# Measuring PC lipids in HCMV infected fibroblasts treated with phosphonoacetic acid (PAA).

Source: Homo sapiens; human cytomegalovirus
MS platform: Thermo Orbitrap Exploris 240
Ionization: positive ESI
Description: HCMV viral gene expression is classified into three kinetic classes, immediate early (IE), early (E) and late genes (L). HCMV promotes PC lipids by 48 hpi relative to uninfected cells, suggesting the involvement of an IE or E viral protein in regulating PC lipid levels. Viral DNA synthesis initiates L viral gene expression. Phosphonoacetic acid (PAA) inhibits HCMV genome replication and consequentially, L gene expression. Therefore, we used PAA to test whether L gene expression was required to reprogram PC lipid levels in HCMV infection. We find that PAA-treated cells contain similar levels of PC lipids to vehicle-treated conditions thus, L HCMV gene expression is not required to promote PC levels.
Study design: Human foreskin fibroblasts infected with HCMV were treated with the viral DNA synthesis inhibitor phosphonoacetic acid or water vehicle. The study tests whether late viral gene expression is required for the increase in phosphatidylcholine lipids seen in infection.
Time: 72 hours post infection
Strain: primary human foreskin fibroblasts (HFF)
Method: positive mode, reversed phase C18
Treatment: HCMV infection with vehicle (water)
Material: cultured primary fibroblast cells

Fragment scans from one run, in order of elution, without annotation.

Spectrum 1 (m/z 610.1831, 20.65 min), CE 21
ions = [(73.047, 15), (78.955, 13), (221.085, 13), (239.095, 22), (267.755, 13), (355.070, 67), (537.532, 20), (538.558, 15), (554.321, 15), (610.184, 100)]

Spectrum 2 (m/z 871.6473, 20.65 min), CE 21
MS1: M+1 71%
ions = [(102.128, 12), (209.201, 100), (216.972, 11), (241.004, 13), (424.499, 12)]

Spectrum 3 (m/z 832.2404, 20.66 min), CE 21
ions = [(129.960, 7), (221.085, 17), (280.040, 7), (281.052, 9), (299.062, 20), (344.218, 6), (355.070, 47), (359.030, 8), (415.034, 8), (832.240, 100)]

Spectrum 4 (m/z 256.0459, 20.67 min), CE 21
ions = [(125.107, 8), (194.009, 69), (256.046, 100)]

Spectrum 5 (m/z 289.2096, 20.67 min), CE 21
ions = [(88.112, 100), (91.920, 11), (127.975, 10), (191.892, 9), (192.174, 9)]

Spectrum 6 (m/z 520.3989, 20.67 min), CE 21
ions = [(69.786, 85), (85.350, 73), (91.430, 75), (106.704, 76), (107.287, 81), (180.465, 81), (212.433, 80), (232.524, 82), (289.362, 100)]

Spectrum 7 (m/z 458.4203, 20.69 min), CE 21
ions = [(88.112, 100), (93.943, 65), (102.850, 76), (133.076, 72), (142.832, 72), (144.949, 62), (271.992, 65), (338.374, 73), (347.260, 78), (413.698, 65)]

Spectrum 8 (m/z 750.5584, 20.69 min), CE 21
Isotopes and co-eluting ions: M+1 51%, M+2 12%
ions = [(88.112, 100), (750.558, 56)]

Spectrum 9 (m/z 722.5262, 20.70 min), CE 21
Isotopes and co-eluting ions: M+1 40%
ions = [(76.998, 3), (94.979, 3), (219.922, 3), (221.853, 3), (495.265, 11), (551.329, 23), (607.391, 36), (624.882, 3), (663.453, 33), (722.527, 100)]

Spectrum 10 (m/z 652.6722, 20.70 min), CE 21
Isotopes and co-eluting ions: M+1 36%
ions = [(88.112, 100), (143.836, 6), (267.096, 6), (652.672, 35)]

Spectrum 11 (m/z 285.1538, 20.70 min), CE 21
ions = [(80.948, 7), (100.950, 6), (116.966, 28), (128.918, 6), (141.901, 6), (159.013, 46), (201.060, 41), (241.091, 18), (243.107, 61), (285.154, 100)]

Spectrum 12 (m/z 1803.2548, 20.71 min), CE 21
ions = [(192.775, 81), (209.534, 76), (225.879, 86), (265.056, 76), (422.320, 93), (624.859, 93), (676.459, 100), (973.117, 98), (1438.785, 95)]

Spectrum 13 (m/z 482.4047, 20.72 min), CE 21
ions = [(283.176, 11), (318.792, 26), (319.797, 7), (363.790, 100), (364.791, 13), (381.800, 32), (422.839, 49), (423.845, 10), (440.850, 9), (482.405, 8)]

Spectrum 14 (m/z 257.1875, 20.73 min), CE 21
ions = [(51.982, 1), (113.063, 1), (121.970, 1), (163.079, 1), (195.013, 3), (196.005, 1), (224.066, 1), (245.246, 1), (257.187, 100)]

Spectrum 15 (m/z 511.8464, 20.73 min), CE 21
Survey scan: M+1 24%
ions = [(102.128, 39), (107.136, 40), (133.086, 64), (158.965, 42), (327.201, 100), (361.794, 78), (434.676, 39), (469.797, 44), (487.810, 45), (499.309, 53)]

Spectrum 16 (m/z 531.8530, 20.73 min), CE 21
ions = [(91.994, 51), (110.152, 54), (142.123, 100), (176.096, 58), (212.192, 53), (227.064, 51), (308.073, 53), (323.868, 54), (400.414, 51)]

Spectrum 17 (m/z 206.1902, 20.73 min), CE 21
ions = [(61.887, 3), (117.062, 3), (125.107, 6), (131.976, 5), (165.834, 4), (206.190, 100)]

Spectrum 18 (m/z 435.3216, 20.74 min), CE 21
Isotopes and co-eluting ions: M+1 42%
ions = [(61.062, 25), (134.977, 24), (143.850, 26), (202.089, 45), (239.150, 21), (258.790, 24), (277.197, 23), (314.219, 20), (435.325, 100)]

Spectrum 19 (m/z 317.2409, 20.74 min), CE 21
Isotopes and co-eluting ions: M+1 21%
ions = [(50.905, 8), (102.128, 100), (140.875, 7), (200.063, 8)]

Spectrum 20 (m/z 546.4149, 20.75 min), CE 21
ions = [(156.138, 100), (409.474, 35), (467.525, 32), (499.772, 31)]

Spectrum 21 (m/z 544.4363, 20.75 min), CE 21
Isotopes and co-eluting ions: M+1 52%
ions = [(85.073, 71), (154.159, 77), (158.963, 100), (171.188, 57), (227.083, 96), (239.890, 58), (258.133, 61), (293.966, 60), (377.122, 64), (382.057, 74)]

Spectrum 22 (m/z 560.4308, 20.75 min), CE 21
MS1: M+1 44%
ions = [(123.076, 59), (170.154, 100), (238.902, 61), (354.781, 55), (381.360, 52), (472.055, 55)]

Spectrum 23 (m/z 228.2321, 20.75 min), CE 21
ions = [(168.175, 18), (228.232, 100)]

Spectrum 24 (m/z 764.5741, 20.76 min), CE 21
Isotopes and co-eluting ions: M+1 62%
ions = [(102.128, 100), (764.574, 40)]

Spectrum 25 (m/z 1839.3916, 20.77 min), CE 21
ions = [(179.152, 84), (195.068, 84), (198.078, 94), (249.965, 92), (319.593, 81), (497.446, 97), (1196.787, 94), (1293.051, 100), (1305.853, 97)]

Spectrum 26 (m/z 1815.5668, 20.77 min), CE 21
ions = [(159.430, 68), (166.340, 72), (179.413, 100), (294.372, 70), (433.346, 71), (619.209, 70), (708.081, 70), (710.253, 84), (886.634, 74), (1523.757, 81)]

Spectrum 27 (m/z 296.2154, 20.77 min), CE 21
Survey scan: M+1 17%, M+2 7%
ions = [(86.879, 8), (115.132, 7), (125.107, 48), (126.111, 30), (207.186, 58), (208.189, 100)]

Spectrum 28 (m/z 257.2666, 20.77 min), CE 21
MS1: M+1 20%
ions = [(69.941, 1), (75.981, 1), (88.076, 1), (171.863, 1), (175.869, 1), (195.013, 5), (196.005, 3), (215.076, 1), (222.074, 1), (257.267, 100)]

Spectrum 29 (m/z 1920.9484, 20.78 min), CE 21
ions = [(782.131, 74), (950.309, 79), (1026.341, 100), (1365.990, 86)]

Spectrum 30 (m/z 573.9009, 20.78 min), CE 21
ions = [(67.459, 100), (69.543, 90), (78.789, 89), (79.914, 83), (116.148, 91), (205.663, 89), (340.527, 93)]

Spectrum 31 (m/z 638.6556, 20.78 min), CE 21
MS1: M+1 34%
ions = [(102.128, 100), (103.895, 14), (117.863, 13), (154.991, 13), (258.155, 15), (376.393, 13)]

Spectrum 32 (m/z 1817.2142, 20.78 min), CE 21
ions = [(163.279, 100), (236.394, 81), (250.004, 91), (298.300, 89), (310.022, 88), (393.958, 82), (456.819, 81), (796.433, 95), (851.333, 92), (1610.818, 95)]

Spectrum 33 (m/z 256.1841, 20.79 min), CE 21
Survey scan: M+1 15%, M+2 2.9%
ions = [(125.107, 1), (174.106, 1), (194.009, 4), (256.184, 100)]

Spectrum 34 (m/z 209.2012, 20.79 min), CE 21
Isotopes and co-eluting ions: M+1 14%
ions = [(149.023, 4), (167.034, 1), (209.201, 100)]

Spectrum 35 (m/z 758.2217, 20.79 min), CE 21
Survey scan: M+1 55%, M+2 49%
ions = [(149.045, 7), (221.085, 9), (281.051, 15), (299.061, 27), (355.070, 14), (359.028, 13), (415.037, 13), (429.089, 15), (503.108, 16), (758.222, 100)]

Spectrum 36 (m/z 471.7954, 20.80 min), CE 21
ions = [(66.940, 34), (102.128, 100), (118.881, 45), (241.065, 41), (414.270, 44)]

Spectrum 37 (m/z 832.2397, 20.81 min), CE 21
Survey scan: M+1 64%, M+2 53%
ions = [(149.045, 14), (167.959, 9), (170.154, 11), (221.084, 11), (264.183, 9), (281.051, 21), (299.061, 17), (355.070, 77), (483.665, 10), (832.237, 100)]

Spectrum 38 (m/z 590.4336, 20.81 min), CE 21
ions = [(102.128, 100), (111.925, 15), (125.152, 13), (131.954, 15), (256.105, 13), (268.947, 18), (314.677, 14), (330.845, 31), (552.600, 15), (590.429, 30)]

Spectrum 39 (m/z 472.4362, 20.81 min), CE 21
ions = [(52.936, 34), (59.060, 35), (97.136, 36), (102.128, 100), (166.075, 38), (224.789, 38)]

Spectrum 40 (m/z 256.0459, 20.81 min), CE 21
ions = [(125.107, 13), (174.106, 7), (194.009, 64), (256.046, 100)]

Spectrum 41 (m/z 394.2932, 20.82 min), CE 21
ions = [(68.058, 27), (149.023, 29), (151.027, 27), (152.902, 23), (165.856, 25), (202.066, 40), (209.117, 100)]

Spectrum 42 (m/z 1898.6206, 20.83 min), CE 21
ions = [(216.342, 73), (232.831, 79), (233.990, 81), (323.651, 76), (328.882, 79), (418.231, 83), (454.305, 83), (878.260, 84), (917.368, 74), (1445.404, 100)]

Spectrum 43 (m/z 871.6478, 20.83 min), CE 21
ions = [(124.950, 13), (184.857, 11), (209.201, 100), (290.792, 13), (294.284, 11), (484.814, 11)]

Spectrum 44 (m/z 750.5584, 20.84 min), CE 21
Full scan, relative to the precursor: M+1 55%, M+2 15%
ions = [(88.112, 100), (750.558, 57)]

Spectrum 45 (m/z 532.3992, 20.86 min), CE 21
ions = [(68.657, 28), (74.240, 30), (90.141, 27), (130.199, 26), (142.123, 100), (150.323, 25), (210.794, 24)]

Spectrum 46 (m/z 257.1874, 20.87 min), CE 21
ions = [(88.076, 1), (108.913, 1), (182.148, 1), (195.013, 3), (215.076, 1), (231.844, 1), (241.758, 1), (246.192, 1), (257.188, 100)]

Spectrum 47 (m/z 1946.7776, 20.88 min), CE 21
ions = [(168.414, 76), (199.147, 89), (224.585, 81), (249.719, 81), (252.876, 100), (402.092, 86), (479.621, 77), (584.383, 81)]

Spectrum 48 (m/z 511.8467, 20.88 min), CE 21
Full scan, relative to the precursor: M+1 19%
ions = [(133.086, 81), (177.157, 54), (178.818, 56), (243.785, 55), (264.005, 57), (326.218, 52), (327.202, 72), (423.032, 55), (436.898, 60), (469.797, 100)]

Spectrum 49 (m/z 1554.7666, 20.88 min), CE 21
ions = [(153.769, 86), (161.540, 96), (161.548, 88), (162.870, 79), (214.036, 86), (223.642, 88), (344.226, 95), (502.605, 86), (746.117, 100), (849.231, 95)]

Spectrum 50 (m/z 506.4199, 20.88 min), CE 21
ions = [(66.937, 79), (68.998, 95), (72.974, 77), (73.029, 78), (103.888, 94), (360.317, 90), (368.415, 90), (377.135, 100), (429.066, 88)]

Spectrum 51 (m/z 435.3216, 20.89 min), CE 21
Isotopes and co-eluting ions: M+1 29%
ions = [(73.052, 30), (104.047, 30), (255.997, 29), (274.834, 29), (435.325, 100)]

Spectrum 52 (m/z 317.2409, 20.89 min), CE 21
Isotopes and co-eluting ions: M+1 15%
ions = [(57.572, 8), (60.531, 8), (62.249, 8), (64.342, 8), (65.820, 9), (69.576, 8), (102.128, 100), (124.307, 8)]

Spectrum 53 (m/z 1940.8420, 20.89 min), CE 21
ions = [(172.577, 85), (293.000, 99), (323.037, 95), (492.552, 76), (521.184, 100), (639.842, 90), (883.911, 91), (891.874, 96), (1031.041, 93), (1629.876, 83)]

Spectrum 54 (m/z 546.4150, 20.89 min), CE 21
ions = [(156.138, 100), (219.797, 24), (229.079, 27), (388.143, 26), (440.044, 26)]

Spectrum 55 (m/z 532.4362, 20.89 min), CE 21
ions = [(60.989, 17), (142.123, 100), (223.227, 18), (477.420, 22)]

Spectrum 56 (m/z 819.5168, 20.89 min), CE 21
ions = [(88.013, 64), (99.130, 58), (113.871, 65), (125.996, 63), (129.910, 60), (156.174, 100), (182.852, 60), (205.180, 73), (509.993, 61), (766.784, 67)]

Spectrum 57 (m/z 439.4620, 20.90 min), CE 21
ions = [(76.973, 91), (97.882, 99), (139.987, 91), (201.767, 88), (321.307, 100), (342.701, 89), (368.025, 96)]

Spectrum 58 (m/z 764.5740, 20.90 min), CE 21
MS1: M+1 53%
ions = [(102.128, 100), (764.573, 37)]

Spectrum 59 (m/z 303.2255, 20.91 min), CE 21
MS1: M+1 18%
ions = [(88.112, 10), (102.128, 100), (205.947, 7), (265.160, 8)]

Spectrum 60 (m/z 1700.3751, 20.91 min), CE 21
ions = [(291.244, 86), (315.301, 69), (321.412, 82), (326.393, 87), (343.559, 68), (557.087, 68), (695.070, 79), (851.978, 74), (1197.222, 100)]

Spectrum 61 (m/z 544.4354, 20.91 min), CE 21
ions = [(68.101, 21), (158.964, 28), (203.086, 100), (209.232, 22), (227.084, 40), (250.165, 21), (272.114, 20), (313.909, 22)]

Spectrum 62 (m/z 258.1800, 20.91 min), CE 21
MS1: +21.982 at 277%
ions = [(56.006, 3), (62.069, 3), (92.112, 3), (102.957, 4), (130.894, 3), (158.863, 3), (196.006, 7), (258.179, 100)]

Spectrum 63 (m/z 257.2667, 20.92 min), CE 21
ions = [(95.978, 1), (108.948, 1), (153.970, 1), (154.974, 1), (195.012, 1), (196.005, 1), (257.267, 100)]

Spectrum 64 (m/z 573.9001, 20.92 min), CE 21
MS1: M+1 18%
ions = [(63.597, 87), (87.363, 91), (122.838, 88), (128.428, 82), (228.151, 100), (376.516, 78), (456.768, 90)]

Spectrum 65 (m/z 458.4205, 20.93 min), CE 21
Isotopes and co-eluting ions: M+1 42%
ions = [(88.112, 100), (145.987, 54), (209.053, 48), (304.310, 51)]

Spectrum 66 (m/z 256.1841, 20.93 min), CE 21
ions = [(125.107, 1), (194.009, 4), (256.184, 100)]

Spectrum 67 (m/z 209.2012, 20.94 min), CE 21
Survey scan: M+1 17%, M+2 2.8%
ions = [(149.023, 4), (167.034, 1), (209.201, 100)]

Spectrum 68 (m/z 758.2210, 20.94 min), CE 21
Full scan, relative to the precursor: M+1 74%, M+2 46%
ions = [(149.045, 12), (281.051, 20), (299.062, 29), (341.018, 11), (355.070, 19), (359.028, 17), (415.036, 16), (429.090, 11), (503.106, 14), (758.222, 100)]

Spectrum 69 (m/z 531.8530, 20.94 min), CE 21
ions = [(65.919, 22), (142.123, 100), (330.899, 22), (335.175, 25)]

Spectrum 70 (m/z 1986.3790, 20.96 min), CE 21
ions = [(157.304, 50), (202.089, 100), (232.094, 53), (354.640, 46), (439.183, 50), (452.265, 67), (1274.991, 50), (1621.491, 51)]

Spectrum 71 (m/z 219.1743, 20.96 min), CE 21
ions = [(72.079, 2), (83.906, 2), (177.091, 2), (203.070, 2), (219.174, 100)]

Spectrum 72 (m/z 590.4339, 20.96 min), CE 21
ions = [(102.128, 100), (191.873, 15), (267.072, 21), (325.131, 16), (330.846, 25), (433.936, 15), (490.208, 17), (590.433, 28)]

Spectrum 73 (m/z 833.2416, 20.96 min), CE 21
ions = [(101.058, 36), (120.861, 32), (149.046, 41), (172.170, 97), (224.032, 28), (299.062, 55), (315.887, 31), (355.070, 100), (356.071, 38), (357.067, 38)]

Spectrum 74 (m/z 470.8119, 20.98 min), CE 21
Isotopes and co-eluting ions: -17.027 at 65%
ions = [(58.578, 47), (63.723, 43), (84.836, 45), (92.181, 48), (96.279, 41), (101.514, 43), (102.128, 100), (132.877, 45), (159.822, 50), (166.694, 45)]

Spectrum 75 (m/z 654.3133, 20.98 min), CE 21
ions = [(88.112, 100), (122.971, 20), (158.964, 27), (262.919, 17), (284.707, 18), (321.060, 17), (439.440, 23), (558.224, 20), (605.770, 23)]

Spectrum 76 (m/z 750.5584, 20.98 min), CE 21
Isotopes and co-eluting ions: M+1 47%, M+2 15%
ions = [(88.112, 100), (750.558, 59)]

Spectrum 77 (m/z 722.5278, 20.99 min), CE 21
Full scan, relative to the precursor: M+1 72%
ions = [(94.089, 3), (147.981, 3), (372.357, 3), (390.913, 3), (478.283, 3), (495.265, 9), (551.329, 20), (607.391, 30), (663.452, 36), (722.526, 100)]

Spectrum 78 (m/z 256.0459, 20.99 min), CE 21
ions = [(125.107, 13), (194.009, 53), (256.046, 100)]

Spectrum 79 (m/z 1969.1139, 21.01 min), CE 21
ions = [(861.761, 100)]

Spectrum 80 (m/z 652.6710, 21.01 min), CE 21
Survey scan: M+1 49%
ions = [(73.057, 7), (88.112, 100), (102.128, 7), (131.961, 6), (170.881, 6), (231.229, 6), (281.300, 6), (310.309, 9), (539.022, 7), (652.675, 36)]

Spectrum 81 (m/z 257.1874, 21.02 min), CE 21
ions = [(134.845, 1), (194.010, 1), (195.013, 3), (196.006, 1), (257.188, 100)]

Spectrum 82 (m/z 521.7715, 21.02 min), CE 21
ions = [(56.056, 11), (102.128, 14), (180.803, 12), (202.885, 12), (249.919, 12), (277.069, 13), (328.888, 12), (330.845, 100), (357.130, 12), (521.772, 42)]

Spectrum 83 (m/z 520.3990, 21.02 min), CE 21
ions = [(91.945, 87), (102.128, 92), (105.988, 100), (249.719, 88), (512.394, 87)]

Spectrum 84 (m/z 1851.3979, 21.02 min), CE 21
ions = [(176.315, 87), (231.900, 96), (415.808, 84), (1480.385, 92), (1833.959, 100)]

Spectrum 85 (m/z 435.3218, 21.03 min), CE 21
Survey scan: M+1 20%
ions = [(260.263, 27), (277.819, 26), (363.735, 28), (410.493, 25), (435.326, 100)]

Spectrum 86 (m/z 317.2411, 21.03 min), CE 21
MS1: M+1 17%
ions = [(61.629, 9), (75.829, 9), (85.342, 9), (97.462, 9), (102.128, 100), (102.844, 10), (165.635, 9), (218.377, 10), (224.928, 9), (289.515, 9)]

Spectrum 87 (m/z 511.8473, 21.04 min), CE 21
ions = [(202.066, 100), (327.200, 61), (406.791, 82), (469.802, 94)]

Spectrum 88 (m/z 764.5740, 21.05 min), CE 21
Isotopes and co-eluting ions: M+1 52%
ions = [(102.128, 100), (764.574, 38)]

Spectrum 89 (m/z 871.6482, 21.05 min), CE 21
ions = [(94.883, 11), (127.010, 11), (209.201, 100), (248.226, 10), (367.104, 12), (504.891, 12), (552.076, 13), (754.969, 12), (778.412, 10)]

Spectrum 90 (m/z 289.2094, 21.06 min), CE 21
ions = [(80.011, 12), (88.112, 100), (100.084, 13), (202.066, 23), (220.002, 13)]

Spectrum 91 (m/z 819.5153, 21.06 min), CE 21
ions = [(156.110, 100), (163.965, 83), (195.165, 100), (221.220, 84), (319.141, 89)]

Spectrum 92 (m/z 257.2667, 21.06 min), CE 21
ions = [(118.883, 1), (118.989, 1), (130.903, 1), (189.021, 1), (194.009, 2), (195.012, 3), (196.005, 2), (257.267, 100)]

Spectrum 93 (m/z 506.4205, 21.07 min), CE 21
ions = [(98.106, 58), (102.128, 74), (116.107, 100), (125.978, 66), (224.116, 59)]

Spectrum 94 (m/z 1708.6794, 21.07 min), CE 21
ions = [(358.732, 90), (569.698, 98), (572.870, 98), (942.231, 99), (1484.748, 100)]

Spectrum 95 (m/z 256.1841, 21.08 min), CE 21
ions = [(125.107, 1), (194.009, 4), (256.184, 100)]

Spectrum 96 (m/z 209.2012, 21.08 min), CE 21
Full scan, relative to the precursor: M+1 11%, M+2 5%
ions = [(149.023, 4), (209.201, 100)]

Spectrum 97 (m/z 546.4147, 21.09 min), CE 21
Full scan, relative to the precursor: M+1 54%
ions = [(80.951, 46), (156.138, 100), (348.127, 50)]

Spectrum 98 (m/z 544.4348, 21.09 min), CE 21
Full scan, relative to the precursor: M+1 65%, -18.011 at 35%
ions = [(76.905, 54), (140.841, 58), (227.083, 100), (250.085, 54), (286.704, 63), (495.387, 60)]

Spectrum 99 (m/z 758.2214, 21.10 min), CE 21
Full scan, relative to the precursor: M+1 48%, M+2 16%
ions = [(149.045, 8), (221.084, 7), (281.051, 13), (299.061, 26), (341.018, 9), (355.070, 9), (359.029, 12), (415.037, 13), (429.089, 9), (758.221, 100)]

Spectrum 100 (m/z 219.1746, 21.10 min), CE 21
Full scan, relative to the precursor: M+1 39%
ions = [(55.998, 2), (57.924, 2), (60.897, 2), (75.103, 2), (79.057, 2), (173.866, 2), (219.174, 100)]

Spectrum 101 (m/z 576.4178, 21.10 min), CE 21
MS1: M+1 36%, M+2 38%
ions = [(88.112, 100), (102.128, 52), (184.207, 14), (204.010, 13), (576.417, 39)]

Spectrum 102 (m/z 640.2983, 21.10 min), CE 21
ions = [(91.939, 16), (102.128, 100), (103.131, 22), (136.872, 16), (227.860, 19), (237.097, 16), (327.058, 18), (500.562, 17), (509.729, 22), (538.540, 19)]

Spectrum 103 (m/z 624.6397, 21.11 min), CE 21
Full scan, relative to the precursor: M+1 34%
ions = [(88.112, 100), (264.234, 14), (360.329, 15), (419.008, 15), (426.861, 14), (496.133, 17)]

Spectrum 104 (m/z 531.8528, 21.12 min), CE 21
ions = [(142.123, 100), (371.065, 30), (394.406, 26), (445.932, 29)]

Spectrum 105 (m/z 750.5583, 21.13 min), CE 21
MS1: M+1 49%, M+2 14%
ions = [(88.112, 100), (750.558, 59)]

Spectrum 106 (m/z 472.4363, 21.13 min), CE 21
ions = [(86.878, 46), (102.128, 100), (112.963, 42), (116.843, 43), (217.001, 47), (296.101, 49)]

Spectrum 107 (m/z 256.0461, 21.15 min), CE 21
ions = [(157.079, 8), (194.009, 63), (256.046, 100)]

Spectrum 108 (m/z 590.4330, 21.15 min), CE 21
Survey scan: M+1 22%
ions = [(69.031, 38), (102.128, 100), (328.213, 38), (376.674, 34), (580.486, 36)]

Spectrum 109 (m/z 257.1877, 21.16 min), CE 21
ions = [(97.083, 1), (130.982, 1), (158.990, 1), (164.839, 1), (195.013, 3), (196.005, 1), (257.188, 100)]

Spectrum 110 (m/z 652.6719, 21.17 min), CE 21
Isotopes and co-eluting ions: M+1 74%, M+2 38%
ions = [(88.112, 100), (166.140, 7), (295.811, 8), (333.252, 8), (545.601, 6), (575.529, 8), (652.673, 38)]

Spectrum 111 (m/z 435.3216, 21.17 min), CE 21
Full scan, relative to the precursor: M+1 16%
ions = [(54.159, 31), (56.990, 32), (60.134, 32), (72.377, 32), (107.193, 31), (112.275, 29), (124.306, 28), (151.435, 32), (331.147, 29), (435.325, 100)]

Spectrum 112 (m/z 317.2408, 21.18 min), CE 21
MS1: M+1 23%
ions = [(56.055, 9), (85.052, 12), (97.113, 10), (102.128, 100), (105.113, 12), (122.076, 12), (136.850, 11), (187.131, 11), (300.025, 10)]

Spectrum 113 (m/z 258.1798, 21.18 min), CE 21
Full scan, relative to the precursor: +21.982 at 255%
ions = [(58.032, 3), (182.234, 3), (191.200, 3), (196.005, 6), (258.179, 100)]

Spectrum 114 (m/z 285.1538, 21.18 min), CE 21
ions = [(116.966, 34), (126.040, 8), (159.013, 42), (201.060, 36), (216.949, 6), (241.092, 23), (243.107, 71), (248.871, 7), (285.154, 100)]

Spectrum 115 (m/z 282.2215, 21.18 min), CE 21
ions = [(108.011, 4), (197.804, 4), (282.222, 100)]

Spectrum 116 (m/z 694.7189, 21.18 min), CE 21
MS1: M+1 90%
ions = [(102.128, 100), (102.132, 16), (130.917, 18), (202.777, 16), (223.858, 15), (371.682, 15), (395.672, 21), (571.360, 16), (582.281, 17), (626.605, 16)]

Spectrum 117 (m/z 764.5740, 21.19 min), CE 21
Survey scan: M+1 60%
ions = [(102.128, 100), (764.573, 36)]

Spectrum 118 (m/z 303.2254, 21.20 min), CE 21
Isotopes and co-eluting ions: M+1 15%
ions = [(74.954, 8), (102.128, 100), (265.250, 9)]
